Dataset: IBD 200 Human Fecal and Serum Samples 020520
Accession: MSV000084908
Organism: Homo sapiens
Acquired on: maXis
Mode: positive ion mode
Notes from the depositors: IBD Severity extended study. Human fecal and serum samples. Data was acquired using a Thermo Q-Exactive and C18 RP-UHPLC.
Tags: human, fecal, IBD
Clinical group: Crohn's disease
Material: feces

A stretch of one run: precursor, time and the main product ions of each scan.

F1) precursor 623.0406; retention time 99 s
  623.0315:100
  540.0069:99
  558.0175:33
  477.9909:32
  475.9960:18
  455.9889:18
  393.9715:16
  415.9726:12
  541.0054:10
  413.9761:9

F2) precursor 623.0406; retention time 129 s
  623.0320:100
  540.0054:86
  477.9887:32
  558.0190:28
  393.9711:19
  455.9862:16
  475.9930:15
  413.9771:13
  541.0083:10
  415.9737:9

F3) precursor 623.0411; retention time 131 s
  623.0318:100
  540.0065:86
  558.0179:30
  477.9890:27
  475.9932:17
  393.9691:16
  455.9861:15
  541.0112:10
  413.9789:9
  415.9724:9

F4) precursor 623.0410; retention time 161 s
  623.0317:100
  540.0068:85
  477.9911:36
  558.0182:31
  475.9962:18
  393.9704:16
  455.9899:14
  541.0101:11
  413.9762:10
  415.9719:9

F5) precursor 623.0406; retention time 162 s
  623.0317:100
  540.0063:90
  558.0163:35
  477.9895:31
  393.9699:20
  475.9937:18
  455.9886:13
  541.0075:12
  415.9715:10
  331.9545:8

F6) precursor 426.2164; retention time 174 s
  244.1652:100
  217.0821:38
  147.1114:27
  237.1221:19
  245.1683:17
  102.0546:16
  181.0611:15
  245.0764:14
  226.1517:11
  136.0750:11

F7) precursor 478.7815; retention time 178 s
  217.1175:100
  226.1211:58
  129.1013:41
  325.1866:32
  199.1082:17
  218.1191:15
  412.2142:13
  183.1498:13
  70.0658:12
  84.0818:11

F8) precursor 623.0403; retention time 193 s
  623.0314:100
  540.0051:83
  558.0157:30
  477.9891:20
  475.9938:18
  393.9707:16
  455.9888:11
  541.0099:9
  415.9719:9
  331.9537:8

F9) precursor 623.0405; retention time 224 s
  623.0314:100
  540.0067:95
  477.9881:37
  558.0161:27
  475.9954:18
  455.9884:12
  393.9709:11
  413.9784:10
  331.9534:10
  415.9726:10

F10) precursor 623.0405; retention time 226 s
  623.0325:100
  540.0063:99
  477.9899:31
  558.0168:30
  475.9944:20
  455.9884:18
  393.9718:13
  541.0053:13
  415.9731:9
  331.9520:9

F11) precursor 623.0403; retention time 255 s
  623.0319:100
  540.0061:92
  477.9882:37
  558.0173:30
  455.9877:16
  393.9694:13
  475.9951:11
  413.9774:10
  541.0105:8
  415.9709:8

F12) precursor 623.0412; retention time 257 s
  623.0319:100
  540.0059:94
  477.9885:41
  558.0147:32
  393.9693:19
  475.9926:19
  455.9867:14
  415.9757:14
  541.0104:12
  413.9763:10

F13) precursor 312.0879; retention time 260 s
  156.0759:100
  156.0105:56
  108.0436:33
  245.1027:21
  92.0493:18
  218.0224:13
  157.0791:10
  155.0688:7
  154.0617:6
  157.0140:5

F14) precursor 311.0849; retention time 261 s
  156.0762:100
  108.0440:77
  92.0491:56
  156.0101:20
  173.0575:18
  141.0527:15
  154.0618:14
  157.0795:10
  127.0489:7
  109.0466:6

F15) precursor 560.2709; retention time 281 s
  560.2637:100
  558.2396:5
  557.2514:4
  506.2326:3
  504.2281:3

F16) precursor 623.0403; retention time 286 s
  623.0314:100
  540.0051:77
  558.0175:28
  477.9896:24
  455.9873:18
  393.9699:15
  475.9944:13
  415.9712:11
  413.9753:9
  541.0079:9

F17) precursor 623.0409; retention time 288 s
  540.0073:100
  623.0319:94
  477.9911:36
  558.0156:25
  475.9930:22
  455.9858:19
  393.9700:16
  415.9717:12
  331.9530:12
  413.9744:11

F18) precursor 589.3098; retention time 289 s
  464.2180:100
  465.2231:95
  466.2260:52
  421.2332:35
  589.3069:30
  348.2056:25
  346.1891:19
  467.2415:16
  392.1945:12
  406.2033:12

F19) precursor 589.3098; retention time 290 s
  464.2180:100
  465.2261:70
  466.2322:43
  421.2347:25
  348.2091:22
  589.3026:19
  467.2358:17
  406.2125:12
  392.1991:12
  407.2162:8

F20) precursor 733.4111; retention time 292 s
  355.2632:100
  373.2733:58
  356.2679:26
  374.2752:18
  163.0597:6
  337.2531:6
  391.2820:4
  357.2700:3
  375.2787:3
  145.0486:2

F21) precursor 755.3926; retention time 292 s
  755.3838:100
  374.2749:3
  355.0784:2
  375.2736:2
  373.2758:2
  737.5970:2

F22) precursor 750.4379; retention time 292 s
  373.2762:100
  355.2637:71
  356.2660:34
  163.0598:18
  197.0866:14
  374.2816:13
  377.2272:13
  305.0417:13
  391.2800:12

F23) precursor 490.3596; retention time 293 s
  430.3290:100
  383.2966:42
  431.3359:41
  412.3217:33
  490.3524:31
  273.2182:26
  121.0630:18
  161.1306:17
  472.3481:16
  274.2206:12

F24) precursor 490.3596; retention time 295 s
  430.3316:100
  273.2214:56
  412.3210:36
  490.3527:34
  431.3346:32
  383.2952:30
  255.2102:25
  161.1319:23
  472.3447:16
  274.2242:13

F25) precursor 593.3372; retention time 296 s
  593.3300:100
  431.2916:3
  343.1584:2
  203.0490:2

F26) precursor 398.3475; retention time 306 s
  396.3277:100
  98.0946:67
  236.0327:33
  98.0589:25

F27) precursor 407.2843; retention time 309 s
  243.1371:100
  307.2412:79
  353.2468:75
  213.1620:55
  197.1342:41
  199.1487:32
  335.2330:31
  147.1159:29
  145.1005:25
  171.1178:25

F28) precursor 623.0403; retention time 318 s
  623.0315:100
  540.0070:98
  477.9902:41
  558.0182:29
  475.9928:21
  455.9869:18
  393.9723:17
  413.9720:12
  415.9713:11
  541.0079:10

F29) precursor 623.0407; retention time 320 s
  540.0047:100
  477.9891:35
  558.0154:30
  393.9706:16
  475.9912:16
  455.9835:15
  415.9720:14
  541.0056:12
  331.9536:9
  413.9778:9

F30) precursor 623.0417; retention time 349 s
  623.0327:100
  540.0054:92
  477.9891:42
  558.0184:28
  475.9927:24
  393.9673:21
  415.9726:19
  541.0110:16
  455.9895:15
  413.9767:14

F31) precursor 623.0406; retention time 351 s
  623.0322:100
  540.0075:91
  477.9921:36
  558.0168:28
  475.9964:20
  455.9851:17
  415.9737:13
  541.0082:12
  393.9696:11
  331.9515:10

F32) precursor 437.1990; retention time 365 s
  123.0388:100
  226.9461:79

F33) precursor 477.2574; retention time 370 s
  449.2574:100
  431.2452:62
  450.2615:26
  413.2359:25
  432.2539:17
  467.2691:17
  414.2367:13
  395.2228:12
  82.9448:8
  468.2665:6

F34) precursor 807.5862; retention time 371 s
  415.2804:100
  416.2827:31
  433.2888:15
  434.2976:9
  417.2936:4
  435.3009:3
  351.1782:3
  358.2867:2
  359.0840:2

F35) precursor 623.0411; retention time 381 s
  623.0319:100
  540.0064:95
  477.9889:33
  558.0156:28
  475.9935:18
  393.9692:18
  455.9857:16
  413.9738:11
  541.0096:9
  415.9692:8

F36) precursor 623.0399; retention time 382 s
  540.0061:100
  477.9900:37
  558.0179:36
  455.9866:21
  393.9712:18
  415.9700:17
  475.9941:15
  541.0095:13
  413.9777:12
  457.9820:8

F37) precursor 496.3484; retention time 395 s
  184.0725:100
  86.0949:11
  124.9989:10
  185.0749:7
  177.0880:4
  326.2700:3
  184.0406:3
  338.9569:3
  81.0703:3

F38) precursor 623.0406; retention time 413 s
  623.0323:100
  540.0060:86
  477.9913:32
  558.0170:26
  393.9688:21
  455.9868:20
  475.9911:17
  415.9721:13
  541.0091:9
  413.9767:9

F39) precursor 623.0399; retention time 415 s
  623.0312:100
  540.0048:98
  477.9895:32
  558.0182:31
  393.9711:26
  455.9894:16
  475.9966:15
  413.9766:14
  541.0152:11
  415.9757:10

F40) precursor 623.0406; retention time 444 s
  540.0073:100
  477.9885:48
  558.0159:36
  393.9711:22
  475.9967:21
  455.9888:20
  415.9729:14
  413.9736:12
  331.9547:8
  269.9372:8

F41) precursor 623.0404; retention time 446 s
  540.0062:100
  623.0312:99
  477.9891:40
  558.0172:32
  455.9846:20
  475.9919:19
  393.9704:17
  415.9731:12
  413.9790:10
  541.0043:9

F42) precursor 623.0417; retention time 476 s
  540.0047:100
  477.9874:32
  475.9932:30
  558.0189:26
  455.9877:19
  393.9760:14
  415.9698:11
  413.9788:10
  541.0096:10
  331.9537:8

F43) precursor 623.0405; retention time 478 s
  623.0316:100
  540.0059:92
  477.9886:35
  558.0151:32
  393.9697:22
  475.9911:18
  455.9888:18
  415.9706:16
  541.0121:13
  331.9511:10

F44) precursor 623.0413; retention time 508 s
  540.0053:100
  477.9883:35
  558.0193:32
  455.9883:22
  393.9691:19
  475.9969:18
  413.9758:13
  415.9729:13
  351.9588:11
  331.9505:10

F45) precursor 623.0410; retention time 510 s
  540.0055:100
  623.0319:54
  477.9888:39
  558.0175:33
  475.9927:22
  455.9877:21
  393.9702:18
  415.9709:12
  541.0090:12
  413.9777:12

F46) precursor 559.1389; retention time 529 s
  559.1312:100
  137.0565:10
  221.1158:8
  123.0388:8
  207.0926:7
  181.0847:7
  401.7800:7
  300.0737:7
  123.0791:7
  80.0231:6

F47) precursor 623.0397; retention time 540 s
  540.0056:100
  477.9886:38
  558.0165:33
  475.9929:22
  393.9682:21
  351.9613:15
  455.9869:14
  541.0083:14
  415.9780:12
  331.9509:9

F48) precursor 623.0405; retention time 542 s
  623.0320:100
  540.0053:88
  477.9863:31
  558.0182:27
  455.9861:22
  475.9929:18
  413.9796:15
  393.9670:14
  457.9872:11
  541.0035:9

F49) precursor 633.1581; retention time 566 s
  633.1531:100
  123.0420:15
  226.9501:12
  237.1054:9
  158.9650:7
  197.0795:6
  99.0426:6
  631.4369:5
  249.1103:4
  251.1258:4

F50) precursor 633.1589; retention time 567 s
  633.1504:100
  123.0404:6
  137.0542:5
  181.0803:5
  195.1040:5
  357.0751:4
  295.1513:4
  311.1465:4
  158.9617:4
  226.9471:3

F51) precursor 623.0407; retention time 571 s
  540.0052:100
  558.0158:40
  475.9949:24
  477.9895:22
  393.9713:22
  413.9801:20
  415.9711:17
  457.9877:15
  331.9557:13
  237.1094:11

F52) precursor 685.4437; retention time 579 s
  685.4338:100
  123.0418:26
  137.0581:12
  226.9492:11
  683.3375:9
  311.1470:9
  237.1124:7
  193.0818:7
  158.9621:7
  179.0704:7

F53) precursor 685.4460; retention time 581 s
  685.4359:100
  181.0840:14
  226.9490:11
  280.8973:10
  123.0416:10
  311.1436:8
  195.1012:8
  200.9529:8
  309.1317:7
  207.0966:6

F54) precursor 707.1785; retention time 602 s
  707.1679:100
  226.9486:9
  123.0417:8
  200.9506:8
  237.1070:4
  137.0558:4
  367.1682:4
  90.9743:3
  551.3288:3
  193.0807:3

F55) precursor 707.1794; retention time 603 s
  200.9498:100
  226.9489:59
  237.1066:42
  123.0405:39
  310.8374:33
  223.0927:30
  506.2253:24
  336.9261:24
  179.0685:23
  181.0852:23

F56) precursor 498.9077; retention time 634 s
  226.9506:100
  158.9638:39
  497.2639:26
  123.0421:17
  90.9752:16
  237.1104:14
  179.0685:12
  137.0562:11
  121.0617:9
  496.3304:9

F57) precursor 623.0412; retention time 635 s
  540.0049:100
  623.0319:82
  226.9520:41
  216.9217:31
  477.9890:29
  558.0157:22
  158.9653:21
  393.9688:14
  181.0857:12
  475.9964:12

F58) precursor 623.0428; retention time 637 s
  540.0063:100
  226.9498:69
  216.9220:60
  158.9643:48
  558.0170:33
  477.9932:26
  455.9876:26
  200.9506:25
  393.9740:23
  415.9684:22

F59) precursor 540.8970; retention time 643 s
  200.9534:100
  336.9225:37
  181.0806:21
  539.2726:18
  253.1035:15
  193.0821:11
  237.1072:11
  158.9641:10
  268.9393:9
  293.1351:9

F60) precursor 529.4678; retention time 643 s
  529.4603:100
  158.9633:34
  527.4418:24
  226.9503:23
  90.9761:14
  123.0413:13
  200.9528:9
  391.2291:8
  191.0355:8
  237.1066:7

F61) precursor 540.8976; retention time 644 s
  200.9520:100
  336.9255:27
  539.2915:16
  193.0789:14
  237.1091:14
  137.0557:11
  195.0989:9
  226.9493:8
  123.0414:8
  293.1377:8

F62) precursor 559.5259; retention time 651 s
  559.5180:100
  226.9495:21
  216.9207:16
  158.9633:15
  90.9781:12
  557.4855:10
  181.0841:10
  123.0395:8
  80.9482:7
  197.0803:7

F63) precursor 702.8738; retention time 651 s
  226.9522:100
  362.9318:27
  158.9647:18
  430.9157:15
  123.0398:13
  216.9223:12
  200.9538:11
  699.6205:9
  90.9771:9
  227.9564:9

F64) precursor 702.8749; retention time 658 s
  226.9510:100
  362.9247:22
  216.9268:13
  90.9771:10
  123.0424:10
  158.9619:7
  159.0414:6
  699.6268:6
  200.9548:6
  137.0556:6

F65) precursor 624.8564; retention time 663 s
  622.0292:100
  623.0330:15
  540.0057:10
  226.9534:8
  158.9619:4
  216.9212:4
  90.9751:3
  200.9531:3
  558.0188:2

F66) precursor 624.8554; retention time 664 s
  622.0291:100
  623.0303:20
  540.0071:13
  226.9510:12
  216.9237:6
  158.9641:5
  123.0412:5
  90.9763:4
  200.9509:4
  477.9897:3

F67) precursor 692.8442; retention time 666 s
  226.9512:100
  158.9623:24
  216.9217:22
  352.8976:21
  90.9754:18
  200.9500:15
  362.9301:10
  218.9183:10
  271.1128:9
  251.1269:8

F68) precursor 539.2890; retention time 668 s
  200.9507:100
  237.1069:16
  282.2765:13
  311.1479:12
  281.2941:11
  137.0566:10
  223.0931:9
  209.0761:9
  253.1388:9
  123.0407:9

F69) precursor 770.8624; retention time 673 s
  226.9515:100
  362.9280:34
  158.9638:17
  200.9519:15
  90.9767:15
  430.9182:14
  253.1034:12
  294.9387:9
  209.0790:8
  437.2117:7

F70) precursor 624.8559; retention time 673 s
  622.0291:100
  623.0328:15
  226.9525:11
  540.0049:9
  216.9215:8
  477.9924:5
  393.9702:4
  218.9157:4
  200.9505:4
  90.9753:4

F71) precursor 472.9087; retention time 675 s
  200.9515:100
  123.0439:15
  209.0803:12
  251.1254:11
  471.2233:11
  471.3286:10
  223.0933:9
  197.0823:9
  253.1013:8
  339.1289:8

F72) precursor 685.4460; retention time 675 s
  226.9513:100
  123.0412:76
  216.9245:63
  158.9624:48
  251.1241:39
  163.0707:36
  683.6255:36
  200.9496:28
  284.9008:25
  295.1448:25

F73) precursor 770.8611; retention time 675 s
  226.9518:100
  430.9126:32
  362.9283:26
  158.9654:11
  209.0782:11
  294.9389:10
  177.0852:9
  216.9221:9
  336.9177:9
  767.6888:8

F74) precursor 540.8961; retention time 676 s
  200.9525:100
  336.9275:25
  539.2751:21
  237.1119:17
  293.1296:12
  195.0978:12
  226.9517:10
  123.0396:9
  216.9250:9
  282.2704:8

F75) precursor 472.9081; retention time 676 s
  200.9509:100
  267.1229:11
  237.1078:9
  209.0758:9
  471.2152:8
  121.0641:7
  147.0068:7
  64.9776:6
  83.0595:6
  470.2603:6

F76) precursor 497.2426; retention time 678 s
  158.9633:100
  90.9758:93
  226.9493:58
  123.0411:26
  237.1097:19
  179.0664:10
  163.0721:10
  121.0627:10
  293.1359:10
  221.1156:9

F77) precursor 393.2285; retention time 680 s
  90.9760:100
  391.2021:51
  335.1799:30
  333.1684:29
  277.1360:20
  391.2442:19
  221.1096:17
  233.1114:15
  158.9620:14
  219.1003:13

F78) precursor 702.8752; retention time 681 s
  226.9504:100
  671.3880:16
  200.9510:15
  158.9631:13
  362.9276:13
  294.9417:10
  430.9094:9
  123.0415:7
  336.9291:7
  645.3676:6

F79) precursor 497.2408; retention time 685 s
  158.9633:100
  226.9500:56
  90.9760:49
  197.0770:16
  123.0418:15
  195.0980:12
  193.0846:11
  177.0900:11
  181.0826:10
  179.1062:9

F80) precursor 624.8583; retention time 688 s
  622.0302:100
  623.0305:13
  226.9515:11
  540.0074:9
  200.9530:5
  558.0147:4
  216.9209:4
  477.9852:3
  413.9731:3
  455.9870:3

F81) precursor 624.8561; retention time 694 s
  622.0284:100
  623.0313:15
  540.0039:14
  226.9499:8
  200.9514:7
  158.9635:7
  558.0206:6
  216.9236:6
  90.9738:4
  477.9846:3

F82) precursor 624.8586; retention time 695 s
  622.0294:100
  623.0287:16
  226.9505:15
  540.0060:6
  216.9210:6
  158.9662:5
  477.9899:5
  237.1094:5
  475.9965:4
  200.9493:3

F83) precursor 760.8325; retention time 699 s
  226.9511:100
  216.9216:34
  352.8986:30
  420.8837:25
  362.9320:22
  90.9753:20
  336.9293:16
  193.0815:13
  200.9504:13
  430.9155:13

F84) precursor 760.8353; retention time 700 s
  226.9515:100
  216.9208:31
  352.8981:13
  218.9184:11
  430.9033:10
  285.0167:9
  195.0973:8
  294.9388:8
  200.9496:8
  354.8918:8

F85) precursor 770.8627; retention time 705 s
  226.9515:100
  362.9250:22
  430.9129:21
  158.9649:13
  123.0404:12
  90.9762:11
  216.9252:7
  294.9376:7
  351.1826:7
  336.9234:7

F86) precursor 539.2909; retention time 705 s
  200.9511:100
  123.0424:27
  537.2567:22
  284.2950:17
  311.2960:16
  237.1083:16
  251.1252:13
  137.0565:13
  193.0826:12
  158.9633:11

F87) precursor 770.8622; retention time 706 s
  226.9520:100
  362.9254:30
  430.9121:17
  158.9628:11
  200.9522:9
  227.9591:9
  90.9765:8
  237.1135:8
  349.1626:7
  137.0581:6

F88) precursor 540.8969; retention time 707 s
  200.9524:100
  123.0405:18
  311.2987:17
  295.1531:13
  158.9633:11
  124.0476:10
  197.0771:8
  226.9507:8
  237.1085:8
  284.2886:8

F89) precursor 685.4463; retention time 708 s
  685.4373:100
  226.9502:32
  216.9238:32
  123.0397:16
  683.6249:13
  158.9623:12
  200.9561:10
  218.9198:10
  323.1467:9
  411.2073:9

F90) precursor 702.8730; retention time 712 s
  226.9510:100
  362.9263:27
  430.9165:17
  158.9627:11
  699.6160:8
  123.0403:8
  227.9544:8
  294.9367:7
  336.9262:7
  200.9515:7

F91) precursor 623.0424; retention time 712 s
  623.0344:100
  226.9488:83
  540.0029:64
  216.9220:54
  158.9645:38
  475.9918:33
  200.9501:25
  123.0430:18
  558.0117:18
  455.9828:16

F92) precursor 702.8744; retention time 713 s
  226.9509:100
  362.9261:22
  158.9653:18
  430.9098:10
  294.9416:8
  699.6313:5
  200.9513:5
  227.9550:5
  216.9224:5
  123.0411:4

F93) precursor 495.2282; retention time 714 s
  158.9633:100
  90.9764:54
  226.9516:39
  123.0403:29
  493.2118:17
  251.1248:12
  318.7944:12
  223.0976:11
  367.1728:9
  309.1736:8

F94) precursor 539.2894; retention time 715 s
  200.9516:100
  158.9632:22
  179.0699:15
  237.1098:12
  193.0793:12
  537.2480:11
  311.2971:11
  277.1402:10
  137.0583:9
  253.1073:9

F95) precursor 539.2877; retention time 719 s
  200.9517:100
  256.2606:17
  537.2637:15
  64.9780:14
  237.1089:13
  311.2979:13
  135.0758:10
  277.1425:10
  293.1370:9
  349.1646:9

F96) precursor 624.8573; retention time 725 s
  622.0291:100
  226.9514:19
  623.0354:15
  216.9222:12
  540.0044:10
  200.9515:7
  158.9618:5
  218.9165:4
  477.9900:3
  455.9889:3

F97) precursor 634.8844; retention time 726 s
  226.9509:100
  158.9626:28
  90.9759:13
  123.0398:11
  362.9243:11
  200.9523:10
  223.0957:8
  193.0821:8
  308.1560:6
  294.9373:6

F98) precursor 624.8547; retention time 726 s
  622.0280:100
  226.9520:17
  623.0286:15
  540.0041:12
  216.9223:10
  477.9896:5
  158.9642:5
  455.9871:5
  200.9535:3
  623.3379:2

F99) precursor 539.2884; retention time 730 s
  200.9517:100
  123.0401:21
  195.1006:17
  179.0661:14
  237.1102:10
  177.0907:9
  537.2493:9
  181.0830:9
  311.2928:8
  293.1322:8

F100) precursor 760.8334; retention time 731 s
  226.9507:100
  216.9224:53
  352.8968:38
  200.9521:27
  420.8832:24
  158.9635:23
  123.0401:12
  218.9138:12
  354.8925:12
  197.0778:11

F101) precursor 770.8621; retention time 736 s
  226.9510:100
  362.9261:25
  430.9150:17
  200.9527:12
  123.0400:11
  158.9649:10
  181.0815:9
  767.7246:7
  294.9452:6
  228.9540:6

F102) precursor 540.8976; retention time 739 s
  200.9522:100
  336.9262:29
  539.2756:16
  226.9525:10
  209.0784:8
  237.1048:8
  195.0995:7
  158.9613:6
  137.0570:5
  404.9195:5

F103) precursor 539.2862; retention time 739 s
  200.9520:100
  123.0406:15
  537.2565:14
  132.9870:13
  64.9767:12
  293.1342:11
  237.1094:11
  177.0874:10
  83.0602:10
  539.2803:9

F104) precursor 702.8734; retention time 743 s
  226.9509:100
  362.9283:17
  158.9623:14
  294.9377:9
  227.9536:8
  430.9154:7
  200.9511:6
  123.0397:6
  90.9777:5
  298.9810:4

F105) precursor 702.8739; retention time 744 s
  226.9512:100
  362.9257:16
  158.9648:15
  294.9381:9
  699.6202:6
  123.0396:4
  430.9171:4
  90.9774:4
  295.1529:4
  267.1206:3

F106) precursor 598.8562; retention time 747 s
  226.9512:100
  200.9518:43
  326.8995:30
  597.2952:23
  158.9630:15
  394.8819:15
  336.9223:15
  353.1616:13
  362.9211:10
  271.1111:10

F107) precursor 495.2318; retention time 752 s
  158.9623:100
  90.9766:46
  226.9501:31
  237.1114:12
  195.0974:11
  253.1047:10
  179.0679:7
  219.0979:7
  336.7965:6
  123.0420:6

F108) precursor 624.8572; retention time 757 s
  622.0312:100
  226.9509:19
  623.0302:16
  158.9633:10
  539.9993:10
  216.9240:9
  477.9897:7
  200.9510:6
  123.0426:5
  218.9179:5

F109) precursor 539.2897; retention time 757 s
  200.9509:100
  256.2615:20
  123.0420:19
  237.1096:16
  64.9763:14
  90.9779:14
  295.1574:12
  537.2364:9
  195.0984:9
  137.0600:8

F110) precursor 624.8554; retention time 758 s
  622.0285:100
  623.0326:15
  226.9510:12
  540.0067:11
  216.9222:6
  415.9723:4
  90.9756:4
  158.9632:4
  200.9518:3
  475.9995:3

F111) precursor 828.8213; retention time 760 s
  226.9508:100
  352.8990:36
  420.8799:23
  216.9232:23
  556.8565:21
  362.9242:20
  488.8747:20
  430.9114:17
  354.8920:12
  294.9442:10

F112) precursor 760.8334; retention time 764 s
  226.9521:100
  352.8959:25
  362.9268:23
  216.9231:16
  420.8806:15
  430.9143:12
  422.8837:10
  218.9187:9
  293.1399:9
  354.8977:8

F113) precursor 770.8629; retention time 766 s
  226.9516:100
  362.9253:28
  430.9138:22
  200.9531:13
  123.0411:10
  158.9613:10
  294.9423:8
  90.9755:7
  137.0541:6
  197.0790:5

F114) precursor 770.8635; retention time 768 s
  226.9511:100
  362.9277:38
  430.9141:24
  158.9643:13
  294.9375:10
  498.9067:7
  227.9496:6
  336.9316:5
  197.0787:5
  298.9729:5

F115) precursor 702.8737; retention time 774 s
  226.9519:100
  362.9268:19
  430.9111:13
  158.9638:12
  294.9381:8
  90.9759:8
  699.6296:6
  209.0804:4
  228.9561:4
  179.0694:4

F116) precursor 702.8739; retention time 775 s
  226.9510:100
  362.9267:22
  158.9641:14
  294.9409:9
  430.9166:5
  125.0188:4
  227.9546:4
  235.1290:4
  200.9528:3
  326.9984:3

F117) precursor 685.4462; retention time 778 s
  226.9509:100
  216.9211:65
  90.9760:37
  683.6246:34
  200.9536:26
  179.0655:25
  336.9261:24
  237.1084:23
  137.0608:21
  123.0393:21

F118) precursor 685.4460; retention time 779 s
  685.4368:100
  226.9518:16
  216.9223:7
  181.0843:5
  158.9638:4
  90.9754:4
  683.6253:3
  251.1207:3
  235.0907:2
  137.0578:2
